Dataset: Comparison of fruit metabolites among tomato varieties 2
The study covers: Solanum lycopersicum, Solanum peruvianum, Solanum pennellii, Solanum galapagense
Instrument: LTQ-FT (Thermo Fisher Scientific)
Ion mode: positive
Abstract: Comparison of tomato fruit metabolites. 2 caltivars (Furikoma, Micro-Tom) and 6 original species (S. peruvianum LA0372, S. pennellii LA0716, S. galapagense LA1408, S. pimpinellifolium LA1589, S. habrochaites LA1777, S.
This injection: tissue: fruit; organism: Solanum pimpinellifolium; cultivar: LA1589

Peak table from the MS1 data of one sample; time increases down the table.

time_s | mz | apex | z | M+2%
1731 | 249.206 | 3.2e4 | - | -
1731 | 271.188 | 6.1e3 | - | -
1731 | 287.162 | 4.2e3 | - | -
1732 | 224.186 | 1.6e4 | - | -
1732 | 313.237 | 9.7e3 | - | -
1732 | 195.088 | 6.5e3 | - | -
1732 | 810.446 | 5.5e3 | - | -
1734 | 610.294 | 1.2e4 | - | -
1734 | 269.812 | 9.4e3 | - | -
1734 | 609.239 | 5.0e3 | - | -
1736 | 1120.726 | 7.9e3 | - | -
1738 | 377.041 | 7.2e4 | - | -
1738 | 142.097 | 5.8e4 | - | -
1738 | 143.118 | 1.4e4 | - | -
1738 | 382.029 | 1.4e4 | - | -
1740 | 379.038 | 6.5e4 | - | -
1740 | 198.185 | 1.4e4 | - | -
1740 | 539.611 | 1.4e4 | - | -
1740 | 359.743 | 8.9e3 | - | -
1740 | 810.935 | 8.0e3 | - | -
1740 | 236.114 | 4.9e3 | - | -
1742 | 609.298 | 1.0e4 | - | -
1742 | 252.217 | 5.1e3 | - | -
1744 | 249.206 | 2.8e4 | - | -
1744 | 541.615 | 9.6e3 | - | -
1744 | 470.357 | 8.9e3 | - | -
1746 | 273.075 | 4.7e4 | - | -
1746 | 1495.790 | 8.9e3 | - | -
1746 | 195.088 | 7.4e3 | - | -
1750 | 244.191 | 7.6e4 | - | -
1750 | 294.264 | 8.2e3 | - | -
1750 | 540.590 | 3.8e3 | - | -
1751 | 546.278 | 8.2e3 | - | -
1753 | 378.038 | 3.0e4 | - | -
1753 | 1101.661 | 8.8e3 | - | -
1755 | 244.191 | 6.2e4 | - | -
1755 | 811.436 | 7.6e3 | - | -
1755 | 378.045 | 7.4e3 | - | -
1758 | 309.998 | 1.6e4 | - | -
1758 | 539.615 | 1.2e4 | - | -
1760 | 267.236 | 4.7e3 | - | -
1764 | 142.097 | 6.1e4 | - | -
1764 | 746.377 | 2.5e4 | 1 | -
1764 | 359.743 | 1.0e4 | - | -
1768 | 249.206 | 2.9e4 | - | -
1770 | 469.353 | 3.0e4 | - | -
1770 | 539.154 | 1.6e4 | - | -
1770 | 607.264 | 1.2e4 | - | -
1770 | 540.937 | 8.6e3 | - | -
1770 | 391.284 | 7.9e3 | - | -
1772 | 550.313 | 3.8e4 | - | -
1773 | 584.263 | 4.0e4 | - | -
1773 | 269.808 | 9.1e3 | - | -
1773 | 199.029 | 5.1e3 | - | -
1775 | 324.207 | 6.3e3 | - | -
1777 | 308.000 | 1.5e4 | - | -
1779 | 1495.776 | 1.1e4 | - | -
1781 | 540.603 | 1.2e4 | - | -
1781 | 380.042 | 5.8e3 | - | -
1783 | 376.041 | 2.7e4 | - | -
1783 | 540.932 | 5.7e3 | - | -
1787 | 224.185 | 1.4e4 | - | -
1789 | 236.184 | 5.6e4 | - | -
1789 | 379.044 | 4.7e3 | - | -
1791 | 266.232 | 3.3e4 | - | -
1791 | 611.287 | 2.9e4 | - | -
1791 | 269.812 | 1.1e4 | - | -
1791 | 359.750 | 1.0e4 | - | -
1793 | 198.185 | 1.4e4 | - | -
1795 | 625.254 | 6.0e4 | 1 | -
1795 | 550.313 | 3.2e4 | - | -
1795 | 239.212 | 1.6e4 | - | -
1795 | 609.241 | 5.1e3 | - | -
1797 | 546.278 | 1.1e4 | - | -
1799 | 324.207 | 7.5e3 | - | -
1801 | 266.232 | 3.4e4 | - | -
1801 | 541.281 | 2.7e4 | - | -
1803 | 469.353 | 3.3e4 | - | -
1803 | 812.418 | 8.4e3 | - | -
1803 | 377.034 | 6.6e3 | - | -
1805 | 359.749 | 1.1e4 | - | -
1805 | 756.554 | 9.5e3 | - | -
1805 | 625.274 | 6.0e3 | - | -
1809 | 249.206 | 3.2e4 | - | -
1809 | 207.159 | 1.2e4 | - | -
1811 | 294.264 | 6.7e3 | - | -
1813 | 142.097 | 5.5e4 | - | -
1815 | 266.232 | 3.8e4 | - | -
1815 | 1118.683 | 6.7e3 | - | -
1818 | 469.354 | 3.3e4 | - | -
1818 | 551.351 | 9.4e3 | - | -
1820 | 289.237 | 2.2e4 | - | -
1822 | 811.381 | 7.4e3 | - | -
1823 | 610.211 | 8.8e3 | - | -
1827 | 540.934 | 6.7e3 | - | -
1828 | 249.206 | 2.8e4 | - | -
1828 | 380.041 | 6.1e3 | - | -
1830 | 819.414 | 8.8e3 | - | -
1832 | 376.042 | 2.7e4 | - | -
1834 | 1101.657 | 9.5e3 | - | -
1834 | 1120.728 | 9.1e3 | - | -
1836 | 224.186 | 1.6e4 | - | -
1836 | 198.185 | 1.3e4 | - | -
1836 | 540.603 | 1.2e4 | - | -
1836 | 269.812 | 9.1e3 | - | -
1838 | 143.118 | 8.7e3 | - | -
1840 | 812.419 | 8.7e3 | - | -
1840 | 235.176 | 6.6e3 | - | -
1842 | 1118.685 | 9.1e3 | - | -
1845 | 239.212 | 1.4e4 | - | -
1845 | 801.426 | 1.2e4 | - | -
1847 | 760.575 | 9.8e3 | - | -
1849 | 343.295 | 5.5e4 | - | -
1849 | 249.206 | 2.9e4 | - | -
1851 | 545.943 | 1.2e4 | - | -
1855 | 376.042 | 2.9e4 | - | -
1858 | 309.998 | 1.6e4 | - | -
1858 | 215.848 | 1.0e4 | - | -
1860 | 142.097 | 5.0e4 | - | -
1860 | 249.206 | 2.7e4 | - | -
1860 | 552.329 | 2.3e4 | - | -
1862 | 378.045 | 7.6e3 | - | -
1864 | 143.118 | 1.0e4 | - | -
1866 | 359.749 | 1.2e4 | - | -
1870 | 377.041 | 7.4e4 | - | -
1870 | 309.998 | 1.8e4 | - | -
1870 | 810.881 | 1.1e4 | - | -
1872 | 236.184 | 5.5e4 | - | -
1872 | 769.400 | 4.7e4 | 1 | -
1872 | 376.042 | 2.7e4 | - | -
1872 | 541.281 | 2.7e4 | 3 | -
1872 | 546.279 | 1.0e4 | - | -
1874 | 822.447 | 1.1e4 | - | -
1874 | 715.555 | 8.7e3 | - | -
1874 | 195.088 | 6.7e3 | - | -
1874 | 769.383 | 6.6e3 | - | -
1876 | 788.415 | 1.5e4 | - | -
1876 | 810.934 | 1.1e4 | - | -
1878 | 235.182 | 2.4e4 | - | -
1879 | 308.001 | 1.8e4 | - | -
1879 | 811.381 | 7.7e3 | - | -
1881 | 266.233 | 3.0e4 | - | -
1881 | 1101.661 | 7.4e3 | - | -
1881 | 143.060 | 6.5e3 | - | -
1883 | 235.184 | 6.4e3 | - | -
1885 | 142.097 | 4.7e4 | - | -
1885 | 787.411 | 2.2e4 | - | -
1885 | 224.186 | 1.6e4 | - | -
1885 | 1118.568 | 7.5e3 | - | -
1885 | 469.347 | 6.7e3 | - | -
1886 | 552.330 | 2.0e4 | - | -
1886 | 534.319 | 1.6e4 | - | -
1886 | 380.042 | 5.8e3 | - | -
1888 | 249.206 | 2.6e4 | - | -
1888 | 607.264 | 1.3e4 | - | -
1891 | 266.232 | 2.8e4 | - | -
1891 | 1147.064 | 1.5e4 | - | -
1898 | 198.185 | 1.1e4 | - | -
1900 | 249.206 | 2.6e4 | - | -
1902 | 381.035 | 1.9e4 | - | -
1902 | 539.620 | 1.0e4 | - | -
1902 | 612.289 | 6.2e3 | - | -
1904 | 142.097 | 4.7e4 | - | -
1904 | 239.212 | 1.3e4 | - | -
1904 | 378.045 | 8.6e3 | - | -
1904 | 324.207 | 6.8e3 | - | -
1904 | 811.383 | 6.8e3 | - | -
1904 | 1101.660 | 6.4e3 | - | -
1906 | 249.206 | 2.8e4 | - | -
1906 | 266.233 | 2.8e4 | - | -
1906 | 541.280 | 2.0e4 | - | -
1906 | 143.118 | 1.1e4 | - | -
1906 | 359.753 | 9.2e3 | - | -
1906 | 715.554 | 6.6e3 | - | -
1908 | 235.176 | 6.4e3 | - | -
1908 | 612.207 | 5.4e3 | - | -
1914 | 376.042 | 2.6e4 | - | -
1918 | 250.209 | 5.0e3 | - | -
1920 | 541.281 | 2.5e4 | - | -
1920 | 382.029 | 1.6e4 | - | -
1920 | 810.879 | 9.4e3 | - | -
1920 | 236.178 | 8.0e3 | - | -
1922 | 540.603 | 1.2e4 | - | -
1922 | 1123.638 | 6.9e3 | - | -
1924 | 236.114 | 5.3e3 | - | -
1926 | 142.097 | 4.6e4 | - | -
1928 | 1101.660 | 8.4e3 | - | -
1930 | 313.237 | 2.1e4 | - | -
1930 | 377.046 | 5.8e3 | - | -
1932 | 541.281 | 2.7e4 | - | -
1932 | 541.613 | 9.0e3 | - | -
1932 | 415.448 | 6.4e3 | - | -
1936 | 266.232 | 3.3e4 | - | -
1936 | 249.206 | 2.5e4 | - | -
1936 | 1119.550 | 1.1e4 | - | -
1936 | 198.185 | 1.0e4 | - | -
1936 | 812.418 | 9.7e3 | - | -
1936 | 1125.683 | 9.4e3 | - | -
1940 | 759.542 | 7.2e3 | - | -
1940 | 237.187 | 6.0e3 | - | -
1941 | 266.232 | 3.2e4 | - | -
1943 | 249.206 | 3.1e4 | - | -
1943 | 546.278 | 1.1e4 | - | -
1945 | 714.551 | 1.8e4 | 1 | -
1947 | 379.039 | 6.9e4 | - | -
1947 | 309.998 | 1.4e4 | - | -
1947 | 760.532 | 5.1e3 | - | -
1951 | 142.098 | 4.7e4 | - | -
1951 | 376.042 | 2.9e4 | - | -
1951 | 379.043 | 6.2e3 | - | -
1953 | 470.357 | 1.1e4 | - | -
1953 | 143.118 | 9.3e3 | - | -
1955 | 611.287 | 3.0e4 | - | -
1955 | 612.207 | 8.1e3 | - | -
1955 | 610.296 | 7.7e3 | - | -
1957 | 1119.725 | 2.6e4 | - | -
1957 | 758.552 | 1.6e4 | - | -
1959 | 379.038 | 7.5e4 | - | -
1959 | 377.035 | 8.3e3 | - | -
1961 | 235.182 | 3.1e4 | - | -
1961 | 309.998 | 1.3e4 | - | -
1963 | 810.935 | 7.8e3 | - | -
1965 | 266.233 | 3.1e4 | - | -
1965 | 541.615 | 1.2e4 | - | -
1965 | 1118.682 | 6.3e3 | - | -
1967 | 609.270 | 7.4e4 | - | -
1967 | 142.097 | 4.1e4 | - | -
1967 | 378.042 | 8.8e3 | - | -
1967 | 235.239 | 3.8e3 | - | -
1969 | 1125.683 | 1.1e4 | - | -
1969 | 1147.082 | 1.1e4 | - | -
1969 | 235.176 | 6.9e3 | - | -
1970 | 143.118 | 1.0e4 | - | -
1970 | 469.347 | 7.6e3 | - | -
1972 | 235.183 | 2.4e4 | - | -
1972 | 758.552 | 1.8e4 | - | -
1974 | 249.206 | 3.2e4 | - | -
1974 | 309.998 | 1.4e4 | - | -
1974 | 545.944 | 1.2e4 | - | -
1976 | 610.273 | 3.0e4 | - | -
1976 | 239.212 | 1.5e4 | - | -
1976 | 224.186 | 1.4e4 | - | -
1976 | 810.881 | 1.1e4 | - | -
1978 | 228.196 | 9.1e4 | 1 | -
1978 | 541.281 | 3.4e4 | - | -
1979 | 249.206 | 2.9e4 | - | -
1979 | 143.060 | 7.3e3 | - | -
1981 | 810.432 | 1.4e4 | - | -
1981 | 228.194 | 7.8e3 | - | -
1981 | 391.284 | 7.4e3 | - | -
1983 | 142.098 | 3.1e4 | - | -
1985 | 382.029 | 1.5e4 | - | -
1985 | 237.187 | 7.2e3 | - | -
1988 | 143.118 | 1.1e4 | - | -
1990 | 758.585 | 1.2e4 | - | -
1992 | 249.206 | 2.4e4 | - | -
1994 | 235.183 | 2.7e4 | - | -
1998 | 610.294 | 1.0e4 | - | -
2000 | 142.097 | 4.2e4 | - | -
2000 | 249.206 | 3.0e4 | - | -
2000 | 540.937 | 1.2e4 | 3 | -
2001 | 239.212 | 1.6e4 | - | -
2001 | 759.544 | 5.8e3 | - | -
2003 | 609.270 | 7.2e4 | - | -
2003 | 469.354 | 3.9e4 | - | -
2003 | 224.186 | 1.0e4 | - | -
2005 | 377.041 | 7.4e4 | - | -
2005 | 376.042 | 2.8e4 | - | -
2005 | 308.001 | 1.8e4 | - | -
2007 | 609.290 | 3.1e4 | - | -
2007 | 758.552 | 1.9e4 | - | -
2007 | 541.615 | 1.1e4 | - | -
2007 | 783.570 | 6.5e3 | - | -
2009 | 1118.722 | 3.5e4 | - | -
2009 | 697.481 | 9.3e3 | - | -
2009 | 1101.659 | 7.9e3 | - | -
2009 | 380.042 | 4.7e3 | - | -
2013 | 207.159 | 9.3e3 | - | -
2015 | 249.206 | 5.5e4 | - | -
2015 | 810.378 | 1.5e4 | 1 | -
2017 | 236.184 | 6.5e4 | - | -
2021 | 249.206 | 8.0e4 | - | -
2021 | 540.604 | 1.4e4 | - | -
2021 | 758.538 | 9.8e3 | - | -
2021 | 1123.637 | 7.7e3 | - | -
2021 | 811.436 | 4.9e3 | - | -
2023 | 677.374 | 3.0e4 | - | -
2023 | 224.186 | 1.0e4 | - | -
2023 | 394.329 | 9.4e3 | - | -
2027 | 377.041 | 7.9e4 | 1 | -
2027 | 1118.685 | 8.7e3 | - | -
2027 | 610.212 | 6.9e3 | - | -
2029 | 142.097 | 4.2e4 | - | -
2029 | 378.039 | 2.9e4 | - | -
2029 | 1120.729 | 1.1e4 | - | -
2029 | 391.284 | 6.5e3 | - | -
2029 | 236.177 | 6.1e3 | - | -
2037 | 207.159 | 8.2e3 | - | -
2039 | 540.938 | 1.2e4 | - | -
2040 | 271.188 | 6.0e4 | - | -
2040 | 404.205 | 2.6e4 | - | -
2040 | 758.552 | 2.2e4 | 1 | 34
2040 | 697.481 | 1.4e4 | - | -
2042 | 812.419 | 1.1e4 | - | -
2042 | 764.190 | 7.3e3 | - | -
2044 | 280.248 | 3.4e4 | - | -
2044 | 425.136 | 1.1e4 | - | -
2045 | 790.380 | 5.2e4 | - | -
2045 | 287.162 | 3.0e4 | - | -
2045 | 609.240 | 5.7e3 | - | -
2047 | 404.207 | 7.4e4 | - | -
2047 | 294.264 | 5.7e4 | - | -
2047 | 762.211 | 5.3e4 | 1 | 79
2047 | 995.454 | 4.7e4 | 1 | -
2047 | 811.309 | 2.5e4 | - | -
2047 | 810.898 | 2.1e4 | - | -
2047 | 766.207 | 1.5e4 | - | -
2047 | 350.290 | 1.1e4 | - | -
2048 | 810.378 | 1.7e4 | - | -
2050 | 271.188 | 7.4e4 | - | -
2050 | 336.275 | 1.2e4 | - | -
2050 | 380.042 | 8.2e3 | - | -
2050 | 294.261 | 8.1e3 | - | -
2052 | 376.042 | 2.8e4 | - | -
2053 | 1495.756 | 1.2e4 | - | -
2055 | 236.184 | 6.6e4 | - | -
2057 | 377.041 | 7.8e4 | - | -
2057 | 1121.566 | 2.2e4 | - | -
2057 | 1120.583 | 1.2e4 | - | -
2057 | 610.295 | 7.2e3 | - | -
2058 | 142.097 | 4.0e4 | - | -
2058 | 818.913 | 1.4e4 | - | -
2060 | 308.000 | 2.5e4 | - | -
2060 | 607.265 | 1.7e4 | - | -
2060 | 757.557 | 1.5e4 | - | -
2061 | 382.029 | 1.9e4 | - | -
2063 | 253.089 | 5.1e4 | - | -
2067 | 253.095 | 1.1e4 | - | -
2068 | 309.998 | 2.5e4 | - | -
2070 | 861.358 | 8.2e4 | 1 | -
2070 | 758.585 | 1.2e4 | - | -
2072 | 818.411 | 1.6e4 | - | -
2075 | 294.264 | 1.4e4 | - | -
2078 | 249.206 | 5.6e4 | - | -
2078 | 1125.685 | 1.2e4 | - | -
2080 | 1103.702 | 1.3e4 | - | -
2082 | 266.233 | 7.4e4 | - | -
2082 | 379.033 | 9.9e3 | - | -
2082 | 610.213 | 7.4e3 | - | -
2083 | 476.277 | 5.5e4 | - | -
2083 | 810.380 | 1.5e4 | - | -
2083 | 818.913 | 1.4e4 | - | -
2083 | 1120.729 | 9.9e3 | - | -
2085 | 469.354 | 3.5e4 | - | -
2085 | 810.396 | 2.6e4 | - | -
2087 | 609.291 | 2.6e4 | - | -
2087 | 239.212 | 1.1e4 | - | -
2090 | 758.552 | 2.5e4 | - | -
2090 | 309.998 | 1.5e4 | - | -
2090 | 1123.642 | 7.2e3 | - | -
2090 | 609.188 | 3.9e3 | - | -
2094 | 249.206 | 5.7e4 | - | -
2094 | 198.185 | 9.0e3 | - | -
2095 | 142.098 | 3.6e4 | - | -
2095 | 810.883 | 1.7e4 | - | -
2097 | 379.038 | 7.6e4 | - | -
2097 | 253.086 | 7.3e4 | - | -
2099 | 376.049 | 4.4e3 | - | -
2101 | 812.420 | 8.2e3 | - | -
2103 | 540.938 | 1.3e4 | - | -
2104 | 142.097 | 3.9e4 | - | -
2104 | 239.212 | 1.4e4 | - | -
2104 | 833.519 | 8.2e3 | - | -
2104 | 143.060 | 6.0e3 | - | -
2106 | 1121.568 | 1.6e4 | - | -
2108 | 267.236 | 1.4e4 | - | -
2110 | 545.944 | 1.0e4 | - | -
2110 | 1253.523 | 9.2e3 | - | -
2110 | 1125.685 | 8.4e3 | - | -
2111 | 1119.728 | 2.8e4 | - | -
2111 | 380.042 | 7.1e3 | - | -
2111 | 469.348 | 6.4e3 | - | -
2111 | 249.203 | 5.8e3 | - | -
2113 | 235.182 | 3.1e4 | - | -
2113 | 783.571 | 1.1e4 | - | -
2113 | 1102.658 | 7.7e3 | - | -
2115 | 271.188 | 1.2e4 | - | -
2117 | 236.184 | 6.4e4 | - | -
2119 | 224.186 | 1.1e4 | - | -
2119 | 515.276 | 8.8e3 | - | -
2120 | 476.277 | 5.5e4 | - | -
2120 | 143.060 | 1.1e4 | - | -
2120 | 249.195 | 4.6e3 | - | -
2122 | 142.098 | 3.5e4 | - | -
2122 | 758.584 | 1.1e4 | - | -
2124 | 1124.640 | 5.7e3 | - | -
2126 | 253.086 | 4.3e4 | - | -
2126 | 142.097 | 3.3e4 | - | -
2128 | 381.036 | 2.4e4 | - | -
2128 | 607.265 | 1.6e4 | - | -
